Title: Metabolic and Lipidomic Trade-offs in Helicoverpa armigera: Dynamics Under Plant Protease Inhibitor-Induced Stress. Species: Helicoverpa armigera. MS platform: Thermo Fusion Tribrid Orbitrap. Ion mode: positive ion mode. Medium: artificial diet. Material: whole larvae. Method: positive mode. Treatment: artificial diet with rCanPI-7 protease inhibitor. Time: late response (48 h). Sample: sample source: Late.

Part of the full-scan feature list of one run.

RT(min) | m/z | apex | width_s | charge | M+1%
3.01 | 851.680 | 2.5e5 | 13 | - | -
3.01 | 499.632 | 2.4e5 | 16 | - | -
3.01 | 1025.648 | 1.9e5 | 11 | 2 | 144
3.01 | 496.403 | 1.4e5 | 11 | - | -
3.01 | 496.388 | 1.4e5 | 11 | - | -
3.01 | 303.214 | 1.3e5 | 13 | - | -
3.01 | 515.310 | 1.1e5 | 11 | - | -
3.01 | 1053.623 | 1.1e5 | 20 | - | -
3.01 | 576.276 | 1.1e5 | 14 | - | -
3.01 | 817.570 | 9.2e4 | 16 | - | -
3.01 | 679.402 | 7.5e4 | 14 | - | -
3.01 | 511.324 | 6.4e4 | 23 | - | -
3.01 | 423.272 | 5.1e4 | 9 | - | -
3.04 | 586.305 | 8.2e5 | 18 | 1 | 29
3.04 | 479.329 | 2.6e5 | 16 | - | -
3.04 | 1081.635 | 2.0e5 | 11 | 1 | 53
3.04 | 654.293 | 2.0e5 | 14 | - | -
3.04 | 518.296 | 1.6e5 | 16 | - | -
3.04 | 580.289 | 1.3e5 | 14 | - | -
3.04 | 641.494 | 9.2e4 | 18 | - | -
3.04 | 356.336 | 9.1e4 | 11 | - | -
3.04 | 414.319 | 8.5e4 | 13 | - | -
3.04 | 832.559 | 7.1e4 | 18 | - | -
3.04 | 993.585 | 5.0e4 | 9 | - | -
3.07 | 347.217 | 1.6e5 | 14 | - | -
3.07 | 370.292 | 1.3e5 | 13 | - | -
3.07 | 602.279 | 7.5e4 | 16 | - | -
3.07 | 658.506 | 6.7e4 | 27 | - | -
3.07 | 497.305 | 6.3e4 | 14 | - | -
3.07 | 419.253 | 5.4e4 | 11 | - | -
3.07 | 483.270 | 4.5e4 | 7 | - | -
3.10 | 924.597 | 1.6e5 | 9 | - | -
3.10 | 342.261 | 1.5e5 | 14 | - | -
3.10 | 1002.598 | 1.4e5 | 9 | 1 | 48
3.10 | 402.355 | 1.4e5 | 11 | - | -
3.10 | 852.531 | 1.1e5 | 11 | - | -
3.10 | 372.345 | 7.4e4 | 9 | - | -
3.13 | 902.615 | 2.6e5 | 9 | 1 | 70
3.13 | 351.248 | 1.9e5 | 9 | - | -
3.13 | 523.264 | 1.5e5 | 11 | - | -
3.13 | 850.515 | 1.1e5 | 11 | - | -
3.13 | 642.490 | 9.6e4 | 32 | - | -
3.16 | 507.268 | 4.4e5 | 7 | 1 | 39
3.16 | 429.267 | 2.6e5 | 7 | - | -
3.16 | 523.242 | 2.3e5 | 9 | - | -
3.16 | 423.259 | 2.1e5 | 7 | - | -
3.16 | 868.525 | 1.8e5 | 20 | - | -
3.16 | 368.277 | 1.3e5 | 16 | - | -
3.16 | 614.480 | 8.8e4 | 13 | - | -
3.16 | 776.568 | 6.6e4 | 11 | - | -
3.16 | 638.458 | 6.4e4 | 13 | - | -
3.19 | 612.321 | 9.5e5 | 9 | - | -
3.19 | 791.998 | 7.9e5 | 7 | 2 | 83
3.19 | 840.567 | 6.7e5 | 7 | - | -
3.19 | 1063.664 | 5.8e5 | 9 | - | -
3.19 | 846.544 | 5.4e5 | 25 | 1 | 49
3.19 | 342.371 | 5.2e5 | 11 | - | -
3.19 | 830.549 | 4.5e5 | 27 | - | -
3.19 | 844.528 | 3.9e5 | 18 | 1 | 58
3.19 | 862.538 | 3.6e5 | 14 | - | -
3.19 | 373.190 | 3.3e5 | 13 | 1 | 16
3.19 | 405.216 | 2.6e5 | 18 | - | -
3.22 | 999.635 | 9.3e5 | 12 | 1 | 63
3.22 | 928.630 | 8.6e5 | 9 | 1 | 51
3.22 | 1052.671 | 7.6e5 | 5 | 2 | 89
3.22 | 877.695 | 4.3e5 | 12 | - | -
3.22 | 1021.616 | 3.3e5 | 9 | - | -
3.22 | 829.536 | 2.6e5 | 46 | - | -
3.22 | 1044.148 | 2.3e5 | 12 | - | -
3.25 | 1054.684 | 1.1e6 | 12 | 2 | 107
3.25 | 525.911 | 8.9e5 | 19 | - | -
3.25 | 518.830 | 8.7e5 | 17 | - | -
3.25 | 522.303 | 5.4e5 | 17 | - | -
3.25 | 526.922 | 2.7e5 | 17 | - | -
3.25 | 1042.178 | 2.7e5 | 12 | - | -
3.25 | 328.318 | 2.5e5 | 18 | - | -
3.25 | 667.510 | 2.2e5 | 19 | - | -
3.25 | 202.076 | 2.1e5 | 11 | - | -
3.28 | 523.317 | 4.0e5 | 11 | - | -
3.28 | 1081.652 | 3.5e5 | 17 | 1 | 77
3.28 | 802.499 | 3.4e5 | 9 | - | -
3.28 | 519.823 | 2.6e5 | 17 | - | -
3.31 | 975.635 | 1.0e6 | 17 | 1 | 58
3.31 | 522.395 | 8.6e5 | 10 | - | -
3.31 | 1044.653 | 6.8e5 | 19 | 2 | 172
3.31 | 522.402 | 5.7e5 | 17 | - | -
3.31 | 344.313 | 2.9e5 | 16 | - | -
3.31 | 1052.639 | 2.7e5 | 12 | 2 | 90
3.31 | 606.305 | 2.6e5 | 30 | - | -
3.31 | 878.697 | 2.3e5 | 12 | - | -
3.33 | 522.389 | 1.1e6 | 12 | - | -
3.33 | 480.325 | 6.2e5 | 12 | - | -
3.33 | 1042.643 | 1.6e5 | 25 | - | -
3.36 | 1024.134 | 3.6e5 | 14 | - | -
3.36 | 1033.662 | 2.9e5 | 10 | 2 | 113
3.39 | 522.409 | 5.5e5 | 19 | - | -
3.42 | 293.245 | 8.1e5 | 19 | 1 | 24
3.42 | 346.329 | 1.9e5 | 23 | - | -
3.42 | 1021.124 | 1.9e5 | 12 | - | -
3.42 | 1003.110 | 1.8e5 | 7 | - | -
